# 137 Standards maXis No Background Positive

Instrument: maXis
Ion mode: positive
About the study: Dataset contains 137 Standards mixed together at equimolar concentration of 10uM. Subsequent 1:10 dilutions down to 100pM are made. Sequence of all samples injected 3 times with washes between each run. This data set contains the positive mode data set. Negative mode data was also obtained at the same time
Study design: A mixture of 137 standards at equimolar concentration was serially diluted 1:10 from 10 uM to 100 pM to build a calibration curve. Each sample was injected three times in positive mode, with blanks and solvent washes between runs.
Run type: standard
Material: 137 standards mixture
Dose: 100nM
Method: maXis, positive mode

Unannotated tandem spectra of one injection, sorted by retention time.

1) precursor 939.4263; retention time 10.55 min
mz, relative abundance
173.1539, 100
117.0891, 80
231.1964, 70
272.1960, 68
185.1338, 66
214.1567, 61
243.1761, 53
115.1111, 50
233.1755, 46
186.1254, 43
175.1349, 33
278.1852, 33
291.2106, 28
174.1579, 27
215.1409, 26
301.2145, 24
737.5039, 22
247.1889, 22
728.4728, 20
289.2358, 19
115.0748, 18
795.5385, 18
116.1160, 18
347.2804, 17
545.7062, 17
247.1664, 17
286.1964, 17
733.5159, 17

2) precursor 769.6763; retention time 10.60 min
mz, relative abundance
769.6710, 100
228.9995, 53
197.0088, 42
194.9970, 39
281.1127, 31
229.9989, 31
198.9997, 22
164.9869, 22
179.0002, 22
247.0103, 21
232.9948, 21
180.9839, 19
250.0779, 19
435.2838, 18
267.0905, 18
249.0809, 17
213.0075, 17
166.9843, 16
214.9844, 16
451.2708, 15
198.0131, 15
417.2682, 15
299.0884, 15
279.0854, 14
230.9951, 14
214.0130, 14
449.2982, 14
184.0007, 12

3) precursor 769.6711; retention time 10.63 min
mz, relative abundance
769.6700, 100
229.0029, 36
179.0024, 34
210.9921, 26
197.0126, 21
198.9892, 21
233.0011, 19
215.0127, 19
194.9996, 18
230.0022, 17
645.4178, 17
195.9922, 16
449.2890, 16
195.0255, 15
281.1005, 14
157.0993, 13
225.8351, 13
213.0016, 12
167.1368, 12
211.9905, 12
263.0906, 12
117.0941, 11
243.1753, 11
101.0958, 11
435.3737, 11
205.0169, 11
230.9910, 11
247.0146, 11

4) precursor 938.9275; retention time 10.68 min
mz, relative abundance
173.1534, 100
117.0909, 62
185.1340, 56
233.1750, 45
243.1739, 32
115.1125, 29
214.1558, 27
175.1346, 23
231.1964, 19
247.1765, 19
215.1446, 18
115.0742, 17
466.3128, 17
186.1234, 15
176.1314, 15
232.1973, 15
553.3866, 15
255.1533, 14
545.3634, 14
235.1848, 14
272.1995, 14
301.7151, 14
349.2564, 12
383.2634, 12
343.9271, 12
118.0921, 12
359.2653, 12
289.2373, 12

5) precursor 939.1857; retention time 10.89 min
mz, relative abundance
173.1531, 100
301.2143, 55
214.1556, 54
117.0908, 53
175.1341, 50
185.1334, 50
231.1972, 50
291.2152, 42
233.1757, 39
115.1110, 32
247.1718, 29
243.1737, 24
545.3639, 24
186.1216, 23
244.1647, 22
272.1956, 21
87.0474, 20
255.1573, 20
285.8671, 19
273.1839, 19
174.1578, 18
438.3440, 18
486.3464, 18
486.8345, 18
400.2882, 16
157.1016, 16
248.1603, 16
311.2630, 15

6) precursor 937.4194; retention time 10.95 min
mz, relative abundance
214.1559, 100
231.1948, 62
243.1742, 54
272.1947, 53
233.1760, 51
173.1547, 49
117.0898, 35
273.1923, 33
185.1357, 32
186.1257, 30
285.8605, 29
175.1341, 27
330.7375, 23
330.2351, 22
215.1436, 18
795.5209, 18
737.5092, 17
159.1376, 17
809.6666, 17
248.1605, 16
289.2367, 16
157.1021, 16
330.7688, 15
272.7318, 15
379.8076, 15
390.2969, 15
331.2328, 15
320.2412, 14

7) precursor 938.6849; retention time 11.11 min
mz, relative abundance
173.1524, 100
243.1751, 49
117.0913, 46
175.1326, 41
231.1961, 35
214.1567, 32
115.1100, 28
186.1234, 25
233.1761, 24
285.8640, 21
272.1983, 19
118.0942, 19
273.1903, 19
301.2176, 19
369.2649, 19
244.1704, 18
174.1546, 18
301.7276, 18
286.2206, 17
157.1033, 17
249.2027, 17
429.2914, 16
307.2162, 16
289.2381, 16
185.1330, 14
504.3696, 14
343.9127, 14
486.3413, 14

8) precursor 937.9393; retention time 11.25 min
mz, relative abundance
173.1548, 100
185.1323, 61
175.1324, 55
272.1968, 52
115.1103, 39
117.0900, 35
487.3217, 33
231.1952, 31
214.1600, 28
186.1350, 27
174.1572, 26
233.1748, 24
486.3365, 24
448.3016, 21
560.3772, 20
243.1730, 20
395.9336, 20
215.1380, 20
255.1653, 20
289.2410, 19
321.7243, 19
325.2139, 19
387.2689, 19
204.1526, 18
544.8671, 18
728.4796, 18
185.1573, 17
394.7439, 17

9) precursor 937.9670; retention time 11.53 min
mz, relative abundance
173.1526, 100
214.1570, 76
301.2165, 68
272.2001, 62
243.1715, 58
175.1321, 53
115.1115, 53
233.1751, 43
186.1181, 35
285.8675, 34
117.0914, 34
408.2744, 32
244.1763, 31
185.1338, 30
457.3038, 29
272.6996, 28
174.1552, 26
324.9056, 24
220.9564, 23
473.9859, 23
269.7102, 21
286.2003, 21
157.1032, 20
247.8257, 20
515.4021, 20
561.7427, 20
331.2066, 20
343.9054, 20

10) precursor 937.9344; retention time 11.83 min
mz, relative abundance
173.1523, 100
117.0902, 68
214.1530, 64
185.1363, 59
231.1940, 41
115.1126, 38
233.1762, 35
175.1343, 33
301.2177, 29
289.2403, 28
302.2087, 27
515.3532, 24
176.1375, 23
174.1520, 23
437.2874, 23
243.1799, 22
485.3416, 22
273.2045, 18
561.3649, 18
291.2122, 17
505.3192, 17
97.0670, 17
659.4771, 16
343.8905, 16
475.8351, 16
247.1721, 16
344.2294, 15
350.2465, 15

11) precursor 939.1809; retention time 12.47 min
mz, relative abundance
173.1529, 100
301.2152, 46
233.1734, 39
115.1130, 36
174.1576, 36
185.1367, 35
175.1358, 34
231.1948, 25
272.1987, 25
117.0918, 24
186.1267, 23
795.5323, 21
266.8488, 20
415.9598, 20
641.4360, 19
796.5521, 19
380.7433, 18
215.1490, 17
445.3072, 17
108.0911, 16
276.8753, 16
214.1577, 16
666.8158, 16
97.0987, 16
293.2050, 16
476.3576, 16
351.2188, 15
272.7105, 15
